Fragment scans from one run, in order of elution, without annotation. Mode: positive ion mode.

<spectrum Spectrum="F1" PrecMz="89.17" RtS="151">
<mz_values>56.9820 59.0696 71.0008 73.0951 82.0791</mz_values>
<intensity_values>0.06 0.22 1.00 0.36 0.22</intensity_values>
</spectrum>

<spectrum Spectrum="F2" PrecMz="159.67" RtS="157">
<mz_values>84.8660 99.1113 101.0268 102.0568 103.1405 112.9998 118.0422 123.1672 127.0843 128.0653 131.1191 132.0481 141.1099 142.1008 144.0194 145.0956</mz_values>
<intensity_values>0.07 0.10 0.13 0.10 0.09 0.05 0.04 0.07 0.39 0.21 1.00 0.12 0.32 0.15 0.14 0.09</intensity_values>
</spectrum>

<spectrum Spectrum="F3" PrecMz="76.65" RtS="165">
<mz_values>58.2414 60.0901 61.9935 69.0396</mz_values>
<intensity_values>0.05 1.00 0.08 0.46</intensity_values>
</spectrum>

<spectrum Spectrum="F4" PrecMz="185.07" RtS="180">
<mz_values>111.0547 129.0951 135.0840 139.1275 142.1617 143.1769 149.1559 153.1381 157.1938 167.1822 170.0966</mz_values>
<intensity_values>0.07 0.07 0.04 0.06 0.04 0.10 0.07 1.00 0.41 0.43 0.16</intensity_values>
</spectrum>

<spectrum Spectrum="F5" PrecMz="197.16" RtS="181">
<mz_values>119.1591 123.1520 133.1004 135.1567 137.0807 139.1022 141.1849 151.1530 152.9763 155.1562 161.1834 165.0439 167.1388 169.1982 179.1296 180.1448</mz_values>
<intensity_values>0.06 0.19 0.07 0.24 0.49 0.28 0.08 0.14 0.05 0.15 0.15 0.90 0.04 0.33 1.00 0.05</intensity_values>
</spectrum>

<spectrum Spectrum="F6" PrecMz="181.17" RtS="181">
<mz_values>107.1261 111.1424 121.0729 123.1396 125.0876 135.1476 137.0529 139.0974 145.1683 149.0956 153.1606 163.0871 164.1927 166.2048</mz_values>
<intensity_values>0.11 0.04 0.43 0.10 0.13 0.31 0.09 0.30 0.07 0.85 0.39 1.00 0.07 0.07</intensity_values>
</spectrum>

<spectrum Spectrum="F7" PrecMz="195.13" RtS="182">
<mz_values>118.9785 121.0553 133.1039 135.0366 137.0488 139.1276 149.1331 151.1395 153.1550 159.0688 162.1258 163.1741 165.1316 167.1243 177.0694 178.0498 180.1371</mz_values>
<intensity_values>0.04 0.06 0.09 0.67 0.06 0.11 0.21 0.15 0.49 0.04 0.05 1.00 0.09 0.42 0.94 0.10 0.10</intensity_values>
</spectrum>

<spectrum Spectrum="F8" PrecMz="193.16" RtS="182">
<mz_values>109.1095 119.1328 121.1205 131.0580 133.0177 135.1431 137.0345 147.1701 149.0822 150.1035 151.1677 161.1119 163.1439 164.1270 165.1510 175.0961 176.1304 178.0734</mz_values>
<intensity_values>0.05 0.14 0.05 0.10 0.50 0.09 0.25 0.10 0.27 0.05 0.32 0.70 0.06 0.07 0.48 1.00 0.11 0.15</intensity_values>
</spectrum>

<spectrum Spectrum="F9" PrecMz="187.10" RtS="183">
<mz_values>117.0960 126.9697 141.1298 143.0740 145.1612 155.0317 157.0529 159.1052 169.1638 170.1608 172.1604</mz_values>
<intensity_values>0.05 0.05 0.05 0.05 0.29 0.35 0.05 1.00 0.18 0.07 0.16</intensity_values>
</spectrum>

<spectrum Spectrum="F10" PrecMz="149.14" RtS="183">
<mz_values>105.0214 107.0521 119.0693 121.1546 131.1262</mz_values>
<intensity_values>0.06 0.28 0.08 1.00 0.23</intensity_values>
</spectrum>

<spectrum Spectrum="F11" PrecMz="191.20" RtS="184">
<mz_values>119.0128 121.0608 131.0774 135.0967 145.1704 147.0184 149.0834 159.1603 161.1646 163.1340 173.0279 176.1542</mz_values>
<intensity_values>0.06 0.07 0.26 0.16 0.14 0.35 0.22 0.26 0.06 0.50 1.00 0.07</intensity_values>
</spectrum>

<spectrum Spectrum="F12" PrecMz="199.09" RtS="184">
<mz_values>111.0367 121.0792 125.1287 139.1406 153.1683 156.1596 157.1527 158.1718 163.2023 167.0960 168.9966 171.1581 181.0887 182.1083 184.1380 190.0697</mz_values>
<intensity_values>0.11 0.06 0.06 0.23 0.10 0.14 0.49 0.04 0.07 0.52 0.11 1.00 0.51 0.08 0.40 0.05</intensity_values>
</spectrum>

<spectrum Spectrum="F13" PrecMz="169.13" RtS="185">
<mz_values>90.9728 94.8823 98.9548 106.9582 109.1040 111.0614 113.1288 123.1301 127.1563 137.1288 139.1386 141.0203 149.1352 151.1532 154.1161 162.0513</mz_values>
<intensity_values>0.05 0.17 0.08 0.05 0.85 0.06 0.14 0.24 0.12 0.72 0.07 1.00 0.08 0.78 0.30 0.09</intensity_values>
</spectrum>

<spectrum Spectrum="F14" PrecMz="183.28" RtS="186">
<mz_values>87.0354 95.0871 109.0753 123.1312 125.0500 127.0787 137.1376 141.1394 151.0353 155.1518 165.0796 168.1470</mz_values>
<intensity_values>0.04 0.06 0.14 0.52 0.06 0.07 0.14 0.13 1.00 0.32 0.66 0.08</intensity_values>
</spectrum>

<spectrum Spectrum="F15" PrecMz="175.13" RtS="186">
<mz_values>105.1117 119.1089 120.9820 129.1477 133.1456 143.1468 145.0426 146.1829 147.1448 157.1580 160.1650</mz_values>
<intensity_values>0.06 0.21 0.04 0.04 0.48 0.04 0.08 0.06 1.00 0.30 0.20</intensity_values>
</spectrum>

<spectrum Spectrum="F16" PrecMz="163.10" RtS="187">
<mz_values>93.1158 105.0919 107.0953 127.1156 130.8716 133.0256 135.1610 145.1429 148.1478</mz_values>
<intensity_values>0.06 0.12 0.13 0.04 0.06 0.16 1.00 0.37 0.08</intensity_values>
</spectrum>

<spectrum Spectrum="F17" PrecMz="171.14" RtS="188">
<mz_values>88.9867 105.1229 111.1496 129.0374 135.1792 139.1098 143.0935 153.1378 154.0443 156.1449 156.9872</mz_values>
<intensity_values>0.06 0.06 0.21 0.26 0.05 0.25 1.00 0.06 0.05 0.46 0.06</intensity_values>
</spectrum>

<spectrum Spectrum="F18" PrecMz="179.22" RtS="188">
<mz_values>95.0595 98.0892 104.9810 107.1235 119.0858 121.0619 123.1300 126.1326 133.1614 135.1015 137.1366 143.1313 147.0253 150.0804 151.1357 161.0861 162.0395</mz_values>
<intensity_values>0.04 0.05 0.08 0.09 0.40 0.06 0.14 0.06 0.24 0.15 0.61 0.06 0.54 0.04 0.87 1.00 0.09</intensity_values>
</spectrum>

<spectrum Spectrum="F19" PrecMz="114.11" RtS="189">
<mz_values>69.0896 79.0330 82.0698 87.0447 95.9876 97.0744</mz_values>
<intensity_values>0.05 0.30 0.13 0.05 1.00 0.28</intensity_values>
</spectrum>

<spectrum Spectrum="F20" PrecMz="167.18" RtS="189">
<mz_values>107.1409 111.1134 121.1289 123.0276 125.1345 135.1558 137.0539 139.1409 149.0852</mz_values>
<intensity_values>0.22 0.19 0.22 0.28 0.40 0.63 0.06 0.71 1.00</intensity_values>
</spectrum>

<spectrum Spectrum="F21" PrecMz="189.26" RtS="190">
<mz_values>117.0650 118.9685 129.0912 131.1230 133.1135 142.0977 143.1810 145.1622 147.0658 157.1415 159.0755 159.9482 161.1373 162.1780 171.1609 172.1251 174.1640 175.1166</mz_values>
<intensity_values>0.05 0.10 0.08 0.05 0.19 0.04 0.15 0.22 0.46 0.31 0.08 0.05 1.00 0.05 0.49 0.08 0.21 0.08</intensity_values>
</spectrum>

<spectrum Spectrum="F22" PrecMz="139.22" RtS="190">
<mz_values>56.8964 71.0952 79.1152 81.0697 83.0692 97.0798 107.1417 111.0995 121.1040 123.1437</mz_values>
<intensity_values>0.05 0.05 0.06 0.08 0.10 0.39 0.19 1.00 0.84 0.11</intensity_values>
</spectrum>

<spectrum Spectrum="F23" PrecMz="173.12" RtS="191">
<mz_values>131.1505 141.1294 143.1227 144.1901 145.0939 155.0699 158.1964</mz_values>
<intensity_values>0.43 0.15 0.06 0.05 1.00 0.24 0.17</intensity_values>
</spectrum>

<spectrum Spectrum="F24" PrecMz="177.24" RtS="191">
<mz_values>92.9747 107.1247 117.0298 119.1318 121.1423 122.0988 131.0758 133.0866 135.0503 145.0394 147.0865 149.1135 150.0485 159.0464 160.1929 161.1919 162.1597 163.0223</mz_values>
<intensity_values>0.09 0.08 0.16 0.05 0.19 0.04 0.14 0.07 0.38 0.24 0.17 1.00 0.13 0.51 0.18 0.07 0.10 0.05</intensity_values>
</spectrum>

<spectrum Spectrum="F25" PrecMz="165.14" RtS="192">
<mz_values>95.1064 107.1276 109.1223 119.1511 121.1123 123.1515 133.0870 135.0223 137.0801 147.1207 149.9088</mz_values>
<intensity_values>0.06 0.07 0.19 0.14 0.12 0.31 0.11 0.06 1.00 0.44 0.08</intensity_values>
</spectrum>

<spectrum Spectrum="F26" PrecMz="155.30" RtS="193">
<mz_values>67.1011 95.0869 97.1106 99.0389 113.0902 119.1579 123.0244 127.1199 137.0848 140.9556</mz_values>
<intensity_values>0.04 0.57 0.08 0.05 0.10 0.07 1.00 0.62 0.72 0.05</intensity_values>
</spectrum>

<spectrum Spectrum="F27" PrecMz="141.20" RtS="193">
<mz_values>69.1006 81.0068 85.0660 97.0590 99.1157 109.0816 113.0504 123.1197</mz_values>
<intensity_values>0.05 0.31 0.08 0.17 0.22 1.00 0.57 0.87</intensity_values>
</spectrum>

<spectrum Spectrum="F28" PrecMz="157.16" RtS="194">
<mz_values>82.9620 115.1087 125.0460 126.9055 129.1178 139.1232 141.1725 142.1527 143.1696 147.1502</mz_values>
<intensity_values>0.06 0.13 1.00 0.04 0.55 0.30 0.05 0.56 0.09 0.09</intensity_values>
</spectrum>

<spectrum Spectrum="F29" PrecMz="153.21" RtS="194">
<mz_values>83.0454 93.0096 95.0546 96.9498 107.0641 109.0378 111.0404 121.1039 123.1200 125.1038 135.1546</mz_values>
<intensity_values>0.04 0.24 0.06 0.05 0.13 0.17 0.41 0.22 0.05 1.00 0.32</intensity_values>
</spectrum>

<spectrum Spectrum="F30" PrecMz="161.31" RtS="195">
<mz_values>105.0823 119.1360 133.0753 134.0145 143.0467 146.1729</mz_values>
<intensity_values>0.27 0.59 1.00 0.07 0.29 0.15</intensity_values>
</spectrum>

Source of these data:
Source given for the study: uncultured eukaryote
Acquired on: LTQ XL
Preparation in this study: Seawater dissolved organic matter extracted on PPL resin, eluted with methanol; LTQ XL mass spectrometry.
Setting: pier seawater
Method: LTQ XL
Extract: PPL resin solid-phase extraction, methanol eluate
Material: marine dissolved organic matter from seawater
Dataset: SIO Pierwater Marine DOM extract by PPL Resin
Tags: Marine DOM
